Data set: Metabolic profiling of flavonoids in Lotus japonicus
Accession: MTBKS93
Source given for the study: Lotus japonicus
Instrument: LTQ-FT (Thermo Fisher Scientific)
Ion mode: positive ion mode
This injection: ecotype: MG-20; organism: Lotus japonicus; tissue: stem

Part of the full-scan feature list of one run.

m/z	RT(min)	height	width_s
373.077	6.77	8.5e3	7
793.225	6.77	8.1e3	5
1054.315	6.77	8.0e3	6
533.155	6.79	2.5e4	9
814.987	6.79	2.0e4	8
738.151	6.79	1.8e4	9
546.136	6.79	1.8e4	8
541.141	6.79	1.4e4	8
818.981	6.79	1.3e4	7
751.148	6.79	1.3e4	6
547.234	6.79	9.2e3	7
404.037	6.79	7.6e3	10
783.129	6.81	1.9e4	7
450.043	6.81	1.4e4	12
249.206	6.81	1.2e4	5
787.124	6.81	9.3e3	6
308.000	6.81	8.7e3	9
821.153	6.81	8.2e3	9
451.042	6.81	7.9e3	9
580.070	6.84	2.3e4	7
811.417	6.84	2.1e4	50
845.119	6.84	9.8e3	7
585.100	6.86	3.1e4	7
584.100	6.86	1.9e4	7
577.106	6.86	1.1e4	7
309.997	6.86	9.9e3	15
586.098	6.86	8.0e3	5
1124.679	6.87	2.4e4	24
593.192	6.87	1.2e4	7
589.096	6.87	1.1e4	7
610.218	6.89	1.4e4	8
249.206	6.89	1.1e4	6
615.174	6.89	8.6e3	7
1139.649	6.94	8.9e3	13
327.116	6.96	8.6e3	5
609.261	6.97	3.1e4	4
448.229	6.97	2.0e4	5
809.303	6.97	7.5e3	4
707.229	6.97	7.5e3	4
309.997	7.01	1.0e4	13
510.150	7.02	1.7e4	7
308.000	7.02	1.1e4	22
235.180	7.04	9.2e3	16
583.051	7.04	7.6e3	6
581.054	7.04	7.6e3	5
249.206	7.05	1.4e4	14
1125.683	7.05	1.0e4	23
365.105	7.05	8.4e3	5
628.090	7.05	7.5e3	8
540.161	7.07	2.4e4	5
360.150	7.07	9.6e3	6
497.047	7.08	3.1e4	5
814.987	7.08	3.0e4	6
475.074	7.08	2.4e4	5
613.062	7.08	2.4e4	5
498.046	7.08	1.9e4	5
818.981	7.08	1.8e4	5
487.064	7.08	1.7e4	4
611.065	7.08	1.6e4	4
499.045	7.08	1.5e4	6
474.066	7.08	1.4e4	5
459.102	7.08	1.4e4	5
812.989	7.08	1.4e4	5
489.054	7.08	1.3e4	4
501.043	7.08	1.2e4	5
542.159	7.08	1.1e4	4
490.176	7.08	1.0e4	8
448.240	7.08	7.9e3	5
495.132	7.08	7.7e3	5
485.065	7.10	2.9e4	5
484.067	7.10	2.7e4	5
443.137	7.10	1.8e4	4
482.061	7.10	7.7e3	4
376.038	7.12	1.5e4	71
805.221	7.12	1.3e4	5
233.063	7.12	1.0e4	4
800.266	7.13	2.6e4	5
445.193	7.13	2.1e4	5
214.118	7.15	2.6e4	4
560.127	7.15	2.3e4	4
585.177	7.15	2.2e4	6
467.187	7.15	1.7e4	5
744.082	7.15	1.3e4	7
332.058	7.15	9.2e3	5
389.155	7.17	1.9e4	4
624.234	7.17	1.8e4	6
348.070	7.17	1.6e4	5
683.142	7.17	1.6e4	6
305.086	7.17	8.2e3	7
361.053	7.18	3.1e4	7
627.175	7.18	2.6e4	6
333.585	7.18	9.9e3	6
684.255	7.18	7.6e3	6
1029.190	7.20	2.4e4	4
699.106	7.20	1.3e4	4
609.166	7.20	1.2e4	4
534.064	7.24	1.2e4	6
235.180	7.26	1.2e4	7
249.205	7.28	1.1e4	6
271.188	7.31	8.4e3	11
345.079	7.33	8.7e3	10
235.180	7.34	1.1e4	5
249.206	7.36	1.4e4	14
308.000	7.45	9.9e3	15
674.130	7.47	2.1e4	37
812.989	7.47	2.1e4	30
672.132	7.47	1.6e4	36
820.978	7.47	9.2e3	28
818.981	7.48	2.7e4	29
340.124	7.48	7.7e3	7
308.000	7.52	9.9e3	4
819.985	7.55	1.0e4	25
817.988	7.59	1.5e4	30
308.000	7.61	1.1e4	7
376.038	7.67	2.0e4	37
235.180	7.67	1.8e4	20
378.035	7.69	2.0e4	173
249.206	7.69	1.5e4	15
478.986	7.69	1.1e4	38
309.997	7.69	1.1e4	17
308.000	7.71	1.1e4	7
381.132	7.71	8.8e3	47
235.180	7.72	1.7e4	9
1118.720	7.83	7.7e3	220
308.000	7.87	1.1e4	9
480.983	7.87	1.0e4	39
309.997	7.96	1.2e4	12
308.000	7.96	9.4e3	10
249.206	8.25	1.2e4	38
340.124	8.34	1.2e4	20
235.180	8.36	1.2e4	10
308.000	8.38	1.0e4	25
249.206	8.43	1.1e4	9
376.038	8.45	1.4e4	27
235.180	8.56	1.0e4	28
309.997	8.59	9.4e3	18
249.206	8.63	1.1e4	9
308.000	8.65	1.0e4	26
249.206	8.82	1.3e4	13
249.206	9.08	1.3e4	24
308.000	9.10	9.9e3	17
376.038	9.25	1.4e4	82
235.180	9.25	1.1e4	10
309.997	9.25	8.8e3	26
308.000	9.30	8.0e3	8
235.180	9.42	9.5e3	6
271.188	9.51	7.4e3	8
271.188	9.59	7.9e3	7
309.997	9.63	8.7e3	40
235.180	9.65	1.0e4	36
271.188	9.74	8.3e3	7
249.206	9.76	1.3e4	17
308.000	9.76	8.7e3	38
271.188	9.83	7.6e3	15
249.206	10.01	1.1e4	6
271.188	10.09	8.3e3	27
331.197	10.16	1.1e4	4
309.997	10.33	8.9e3	20
249.206	10.41	1.2e4	24
308.000	10.43	1.2e4	34
235.180	10.43	1.0e4	20
376.038	10.46	1.3e4	17
235.180	10.48	1.0e4	15
271.188	10.56	7.9e3	17
480.983	10.56	7.9e3	40
308.000	10.64	8.4e3	8
478.986	10.75	7.6e3	28
249.206	10.80	1.4e4	21
295.974	10.80	9.7e3	12
308.021	10.80	8.1e3	6
376.038	10.82	1.5e4	22
812.989	10.84	1.4e4	39
235.180	10.84	1.2e4	10
404.034	10.91	1.4e4	29
308.000	10.91	1.1e4	16
308.021	10.92	1.4e4	9
540.946	10.94	1.2e4	23
210.061	10.94	9.8e3	18
355.995	10.94	7.7e3	18
215.016	10.96	1.2e4	18
447.977	10.97	1.6e4	13
376.038	10.97	1.6e4	10
448.965	10.97	7.3e3	13
309.997	10.99	1.3e4	45
407.043	11.01	2.3e4	26
540.612	11.01	1.8e4	25
308.021	11.04	1.4e4	17
235.180	11.04	1.1e4	4
249.206	11.09	1.0e4	6
691.913	11.09	9.8e3	29
631.007	11.11	1.7e4	26
639.001	11.13	2.6e4	28
446.968	11.13	1.7e4	33
640.998	11.13	1.6e4	24
817.988	11.13	1.2e4	38
616.038	11.14	8.0e3	37
818.981	11.16	1.9e4	38
249.206	11.18	1.5e4	20
235.180	11.19	1.2e4	26
308.000	11.28	1.2e4	24
297.971	11.28	7.4e3	8
295.974	11.37	9.2e3	24
309.997	11.38	9.4e3	8
1125.682	11.46	7.6e3	23
295.974	11.47	9.2e3	19
674.130	11.52	8.2e3	28
249.206	11.56	1.2e4	21
235.180	11.58	1.0e4	6
409.019	11.59	2.3e4	24
631.007	11.59	1.7e4	19
308.021	11.59	1.4e4	4
308.000	11.59	1.2e4	19
407.043	11.63	2.6e4	18
210.061	11.63	8.3e3	13
692.921	11.63	7.8e3	22
448.965	11.64	1.1e4	21
702.911	11.66	1.3e4	25
215.016	11.66	9.7e3	19
446.968	11.68	1.8e4	16
309.997	11.68	1.2e4	14
404.035	11.68	1.1e4	17
642.997	11.68	8.9e3	17
223.487	11.68	8.0e3	23
639.001	11.70	2.4e4	20
700.914	11.70	1.2e4	23
445.975	11.72	1.5e4	22
381.132	11.73	2.4e4	15
235.180	11.73	1.1e4	31
309.997	11.73	1.1e4	10
376.038	11.75	2.0e4	18
308.000	11.75	1.2e4	30
295.974	11.76	1.1e4	17
819.985	11.80	7.3e3	23
376.038	11.82	1.4e4	19
249.206	11.92	1.4e4	37
309.997	11.96	8.8e3	9
271.188	12.17	7.9e3	13
309.997	12.22	8.7e3	23
450.158	12.26	7.5e3	9
376.038	12.28	1.4e4	15
352.117	12.28	8.2e3	10
271.188	12.28	7.9e3	7
378.035	12.33	1.2e4	11
235.180	12.35	9.6e3	26
332.134	12.39	9.6e3	9
271.188	12.54	9.1e3	24
322.102	12.56	8.3e3	8
376.038	12.60	1.7e4	30
309.997	12.60	1.2e4	39
235.180	12.60	9.9e3	4
308.000	12.60	9.9e3	41
378.035	12.73	1.4e4	32
249.206	12.75	1.3e4	29
235.180	12.84	1.3e4	15
705.119	12.91	1.4e4	8
830.969	12.91	8.9e3	13
707.116	12.91	8.7e3	8
643.206	12.93	2.7e4	6
235.180	12.93	9.8e3	11
709.114	12.93	7.5e3	7
839.406	12.94	1.4e4	9
308.000	12.94	1.1e4	11
531.073	12.94	9.1e3	7
384.020	12.94	8.8e3	10
249.206	13.05	1.3e4	11
308.000	13.08	9.0e3	4
249.206	13.14	1.2e4	15
818.981	13.22	2.3e4	40
235.180	13.22	1.3e4	5
308.000	13.22	1.1e4	8
321.039	13.22	7.6e3	6
376.038	13.24	1.6e4	28
231.134	13.24	1.1e4	8
380.300	13.24	8.7e3	10
670.083	13.26	2.2e4	10
668.086	13.26	1.9e4	10
461.260	13.26	8.5e3	7
839.406	13.28	2.6e4	9
351.001	13.28	1.1e4	19
235.180	13.31	1.4e4	12
308.000	13.31	9.5e3	7
321.040	13.31	8.1e3	11
812.990	13.32	1.7e4	39
477.058	13.32	8.0e3	9
674.130	13.34	7.5e3	83
398.006	13.40	7.9e3	11
483.065	13.47	1.9e4	34
400.021	13.47	1.6e4	34
235.180	13.52	1.4e4	5
351.001	13.52	1.3e4	14
321.039	13.52	8.4e3	15
358.995	13.54	1.4e4	32
309.997	13.54	1.3e4	32
1118.720	13.54	1.1e4	63
540.612	13.55	1.4e4	15
360.992	13.55	7.8e3	32
378.035	13.59	2.0e4	80
235.180	13.59	1.5e4	6
308.000	13.59	1.3e4	16
349.993	13.61	1.1e4	28
376.038	13.64	1.9e4	40
308.000	13.66	1.1e4	15
437.017	13.68	8.4e3	7
398.006	13.69	1.2e4	13
249.206	13.78	1.3e4	10
235.180	13.89	1.2e4	31
309.997	13.91	8.4e3	6
380.300	13.96	7.3e3	10
460.240	13.98	9.6e3	8
627.174	14.15	2.4e4	9
314.091	14.15	1.4e4	9
249.206	14.15	1.4e4	22
308.000	14.17	1.0e4	12
309.997	14.17	8.9e3	6
363.044	14.19	7.7e3	8
434.202	14.22	2.4e4	7
361.047	14.22	1.1e4	8
527.231	14.22	8.8e3	7
271.188	14.28	9.0e3	25
308.000	14.35	1.0e4	13
235.180	14.37	1.2e4	18
666.244	14.40	1.1e4	15
309.997	14.42	9.6e3	13
308.000	14.44	8.9e3	19
376.038	14.46	1.4e4	45
249.206	14.46	1.4e4	15
235.180	14.57	1.2e4	14
309.997	14.57	9.1e3	12
271.188	14.58	1.1e4	13
378.035	14.60	1.6e4	44
666.245	14.69	1.4e4	9
671.200	14.69	8.7e3	9
711.131	14.69	7.5e3	10
649.218	14.69	7.5e3	10
376.038	14.73	1.7e4	26
271.188	14.83	1.1e4	14
308.000	14.83	9.4e3	14
309.997	14.85	1.0e4	13
249.206	14.87	1.6e4	47
235.180	14.92	1.2e4	13
309.997	15.00	1.1e4	10
308.000	15.02	1.0e4	11
321.099	15.09	2.2e4	9
466.215	15.18	1.1e4	8
814.987	15.23	2.4e4	16
235.180	15.23	1.0e4	19
361.047	15.25	9.3e3	8
309.997	15.29	9.0e3	17
271.188	15.30	1.0e4	20
321.600	15.32	1.3e4	14
663.172	15.38	8.0e3	9
321.600	15.39	2.3e4	8
703.103	15.39	2.1e4	8
320.595	15.39	1.4e4	8
705.100	15.39	1.3e4	9
309.997	15.39	1.0e4	12
352.055	15.39	8.7e3	11
322.097	15.39	8.1e3	10
512.148	15.39	7.7e3	8
249.206	15.41	1.6e4	30
235.180	15.41	1.1e4	5
378.035	15.43	1.7e4	82
376.038	15.43	1.7e4	36
387.047	15.44	1.1e4	8
284.099	15.44	7.8e3	7
629.112	15.44	7.3e3	6
284.160	15.48	7.8e3	7
271.188	15.52	1.1e4	28
309.997	15.57	9.4e3	4
284.160	15.65	2.4e4	10
309.997	15.70	1.1e4	11
308.000	15.70	1.1e4	57
815.990	15.73	7.4e3	16
271.188	15.84	8.8e3	11
422.111	15.84	7.5e3	10
309.997	15.88	1.1e4	15
235.180	15.90	1.3e4	30
376.038	15.91	1.6e4	29
818.981	16.01	1.4e4	17
812.989	16.02	1.0e4	37
817.988	16.02	7.6e3	33
249.206	16.12	1.5e4	26
309.997	16.12	8.4e3	9
309.997	16.23	9.9e3	5
540.612	16.23	9.2e3	30
271.188	16.25	1.0e4	22
308.000	16.25	9.8e3	10
376.038	16.36	1.7e4	11
235.180	16.36	1.3e4	19
249.206	16.40	1.3e4	15
308.000	16.51	1.0e4	17
271.188	16.55	1.3e4	13
249.206	16.58	1.6e4	13
397.058	16.61	2.3e4	10
514.192	16.61	1.2e4	6
270.095	16.61	9.8e3	8
526.175	16.63	1.5e4	6
527.173	16.63	1.3e4	4
271.188	16.63	1.1e4	16
402.622	16.63	1.1e4	7
